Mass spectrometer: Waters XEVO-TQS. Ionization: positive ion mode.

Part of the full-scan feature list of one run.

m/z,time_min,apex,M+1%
347.611,8.07,5.9e6,-
351.077,8.07,5.4e6,-
278.861,8.07,5.2e6,-
499.090,8.07,5.1e6,-
348.620,8.11,6.5e6,-
347.044,8.11,6.5e6,-
132.018,8.11,5.9e6,-
90.671,8.14,9.3e6,-
241.301,8.14,8.2e6,-
347.107,8.14,7.9e6,-
363.302,8.14,7.8e6,-
347.864,8.17,9.4e6,-
142.039,8.17,6.5e6,-
499.027,8.17,5.9e6,-
132.081,8.17,5.8e6,-
430.599,8.17,5.7e6,-
389.200,8.21,8.2e6,-
335.261,8.24,1.1e7,-
461.033,8.24,6.8e6,-
328.077,8.24,5.9e6,-
373.762,8.27,6.7e6,-
212.438,8.27,6.3e6,-
364.688,8.27,5.3e6,-
402.559,8.34,9.5e6,-
376.346,8.34,6.3e6,-
141.850,8.37,6.1e6,-
327.951,8.41,7.2e6,-
461.222,8.41,6.4e6,-
328.266,8.44,5.7e6,-
132.207,8.44,5.4e6,-
350.762,8.47,6.5e6,-
363.554,8.47,6.0e6,-
91.364,8.47,5.7e6,-
141.535,8.51,4.6e6,-
461.285,8.54,6.2e6,-
142.165,8.54,5.6e6,-
350.951,8.57,6.3e6,-
317.994,8.57,5.5e6,-
212.059,8.61,6.0e6,-
91.301,8.64,8.6e6,-
278.735,8.64,5.9e6,-
132.081,8.64,5.8e6,-
90.545,8.64,5.4e6,-
374.644,8.64,5.4e6,-
350.636,8.67,5.6e6,-
375.211,8.67,4.7e6,-
347.611,8.71,6.3e6,-
430.536,8.71,5.2e6,-
112.983,8.74,7.7e6,-
375.968,8.74,7.3e6,76
112.857,8.74,7.1e6,-
376.031,8.74,6.8e6,-
112.731,8.74,6.8e6,-
113.046,8.74,6.7e6,-
376.094,8.74,6.3e6,-
112.794,8.74,6.0e6,-
375.842,8.74,5.8e6,-
375.779,8.74,5.5e6,-
375.905,8.77,6.6e6,-
376.283,8.77,6.1e6,-
328.203,8.77,5.9e6,-
351.140,8.81,6.8e6,-
141.976,8.81,6.3e6,-
350.825,8.81,6.2e6,-
211.996,8.81,5.2e6,-
142.102,8.84,6.7e6,-
500.098,8.84,5.4e6,-
350.762,8.84,5.4e6,-
141.661,8.84,5.2e6,-
131.703,8.87,5.4e6,-
498.712,8.87,4.8e6,-
279.176,8.91,6.0e6,-
132.144,8.91,5.3e6,-
318.309,8.91,5.1e6,-
183.258,8.94,5.5e6,-
141.598,8.94,5.3e6,-
374.140,8.97,8.3e6,-
346.792,8.97,6.1e6,-
348.557,9.01,8.8e6,-
347.296,9.01,7.0e6,-
90.545,9.01,5.0e6,-
347.422,9.01,4.8e6,-
328.329,9.01,4.8e6,-
114.370,9.04,7.0e6,-
132.081,9.04,6.0e6,-
327.825,9.04,5.6e6,-
351.077,9.07,6.6e6,-
212.185,9.07,5.6e6,-
351.203,9.11,6.4e6,-
499.090,9.14,5.5e6,-
318.120,9.14,5.4e6,-
279.302,9.14,5.2e6,-
327.888,9.18,6.7e6,-
327.951,9.18,5.7e6,-
373.699,9.21,4.4e6,-
348.620,9.24,6.3e6,-
488.756,9.24,5.4e6,-
409.553,9.28,5.0e6,-
376.472,9.28,4.5e6,-
252.078,9.31,8.6e6,-
